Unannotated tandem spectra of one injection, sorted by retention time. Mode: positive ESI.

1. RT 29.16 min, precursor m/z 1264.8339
99.088 6
120.966 10
130.145 6
382.865 8
419.145 7
461.956 6
480.842 100
578.818 53
648.962 7
717.142 43
768.039 7
774.679 10
1069.696 6

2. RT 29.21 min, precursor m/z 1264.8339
120.966 11
130.132 5
141.901 6
208.850 5
296.731 5
382.866 8
385.856 6
404.450 6
416.020 6
458.398 6
480.842 100
578.818 64
614.949 7
717.115 30
717.195 11

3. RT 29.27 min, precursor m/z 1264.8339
101.088 6
150.090 4
154.074 5
218.943 6
382.865 7
419.759 6
480.843 100
501.887 6
578.292 5
578.819 52
595.575 5
717.111 26
717.188 13
774.674 8
887.640 5
932.122 6

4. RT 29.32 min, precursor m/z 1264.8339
95.876 6
120.966 8
212.756 6
262.821 6
382.868 10
459.751 7
480.843 100
578.819 63
713.698 7
717.140 42
1160.095 7

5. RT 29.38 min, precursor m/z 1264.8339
92.951 5
120.967 6
172.838 5
336.357 5
382.866 10
480.842 100
578.817 48
717.157 31
717.219 5
744.559 6
1028.838 6
1087.672 6
1211.510 6

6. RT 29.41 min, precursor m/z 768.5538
211.941 100
376.848 31
394.858 6
474.827 23

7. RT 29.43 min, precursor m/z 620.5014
85.003 4
211.931 13
211.943 100
214.916 4
522.522 5

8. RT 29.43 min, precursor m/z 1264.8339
94.112 6
100.136 6
108.140 6
125.874 6
292.845 6
382.866 24
405.752 6
480.843 100
484.900 6
497.210 6
578.819 63
620.693 6
716.541 44
774.672 10
801.041 7
911.576 7
1007.634 7
1169.634 6

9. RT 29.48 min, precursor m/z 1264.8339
120.966 5
211.940 100
480.842 67
578.817 27
676.699 6

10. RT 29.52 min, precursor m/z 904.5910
85.058 4
211.940 100
218.943 16
350.062 5
414.803 15
512.779 54
648.461 5
688.089 4
771.945 4

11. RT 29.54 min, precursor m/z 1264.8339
120.966 7
148.089 6
149.961 6
182.836 5
218.943 7
382.866 9
480.842 100
512.610 7
578.819 50
676.703 7
717.179 26
746.454 6
774.680 7
776.517 6
976.826 6

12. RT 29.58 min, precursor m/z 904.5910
65.894 5
84.091 6
102.950 6
133.928 6
137.997 6
218.943 28
268.896 5
289.068 6
414.803 36
512.780 100
712.660 27
834.714 7
871.424 6

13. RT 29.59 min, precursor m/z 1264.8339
92.953 4
92.959 6
96.100 5
110.092 4
136.062 5
152.133 5
382.865 7
460.256 5
480.842 100
578.818 48
674.483 6
717.125 11
717.198 17
774.673 7
836.703 5
891.157 5
984.353 6
1137.629 6

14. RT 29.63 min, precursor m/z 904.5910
113.010 5
152.058 6
169.181 5
218.943 11
239.036 5
244.952 7
313.222 6
396.135 6
414.803 34
512.780 100
712.706 21

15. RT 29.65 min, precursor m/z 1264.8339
120.966 6
138.088 5
331.072 6
382.866 9
480.842 100
578.819 53
717.133 25
717.209 10
1229.037 5
1230.125 5

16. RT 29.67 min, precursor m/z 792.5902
58.007 5
60.933 6
66.091 5
70.891 5
70.939 5
71.034 7
89.867 5
152.087 6
162.112 5
211.935 100
211.948 45
314.301 6
462.532 6
573.544 5
579.265 6
591.004 5
614.000 5
671.262 6

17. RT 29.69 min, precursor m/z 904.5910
127.126 6
218.943 32
281.711 6
316.920 7
331.910 7
414.803 34
512.780 100
663.470 7
712.880 13

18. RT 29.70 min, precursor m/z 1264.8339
87.864 6
106.048 5
120.967 7
196.871 7
373.122 6
382.866 10
480.843 100
578.819 63
717.177 35
774.662 7
842.457 6
899.571 5
980.259 5

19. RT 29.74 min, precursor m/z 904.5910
102.061 6
218.943 13
233.792 6
241.069 6
365.662 6
377.136 6
414.803 36
512.779 100
530.658 6
711.616 6
712.656 25
746.803 6
788.715 7
866.818 6
880.790 6

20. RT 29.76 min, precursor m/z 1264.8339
94.889 6
120.966 6
123.139 5
167.170 6
321.376 6
382.867 6
464.898 6
475.243 5
480.842 100
578.817 52
717.162 40
766.815 6
774.671 11
796.109 6
919.598 6
1244.794 7

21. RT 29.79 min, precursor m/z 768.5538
64.887 7
99.977 6
376.848 100
394.859 32
474.826 57
513.841 7
518.558 7
531.367 7
712.721 28

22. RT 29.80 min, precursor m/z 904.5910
79.942 5
84.868 5
86.911 6
120.967 5
218.943 20
414.803 32
508.705 6
512.780 100
547.336 6
596.066 7
681.882 7
712.788 21
831.182 6

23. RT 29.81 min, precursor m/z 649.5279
211.938 100
211.950 17
300.317 6
315.294 4
490.928 4
499.061 4
522.485 4

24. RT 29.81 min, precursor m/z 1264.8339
183.999 6
264.870 7
322.764 6
382.865 11
393.776 7
480.843 100
578.817 66
660.354 6
717.165 41

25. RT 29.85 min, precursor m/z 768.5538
211.942 100
376.849 47
394.859 15
474.826 38
608.854 4

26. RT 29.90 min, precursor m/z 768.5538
78.113 5
82.093 5
84.047 7
85.944 5
169.096 6
376.849 100
394.859 22
417.926 6
449.144 6
474.825 61
536.248 6
712.693 20
736.210 7

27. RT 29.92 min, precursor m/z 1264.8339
211.941 100
382.866 7
480.843 52
578.816 29
705.590 4
1221.723 4

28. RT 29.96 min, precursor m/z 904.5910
98.059 6
168.209 6
171.124 6
180.169 5
200.774 5
211.935 70
211.948 100
215.017 7
218.943 24
243.966 6
316.920 6
321.391 6
414.803 35
512.779 97
581.328 7
746.723 7

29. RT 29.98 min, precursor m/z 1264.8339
101.130 6
238.070 8
240.904 7
247.809 7
368.069 6
382.865 10
401.801 6
464.907 6
480.842 100
528.853 8
578.816 66
717.108 31
774.674 8
889.925 8

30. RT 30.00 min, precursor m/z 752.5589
211.942 100
262.907 87
360.884 67
556.744 5

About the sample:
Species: Saccharomyces cerevisiae
MS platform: Q Exactive
Material: yeast lipid extract spiked with target lipid standards
Method: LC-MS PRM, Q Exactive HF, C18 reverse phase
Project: MetaboLights MTBLS1376 - GNPS LipidCreator workbench to probe the lipidomic landscape - Targeted lipidomics analysis of S. cerevisiae to determine true and false identification
Keywords: GNPS Metabolomics MetaboLights
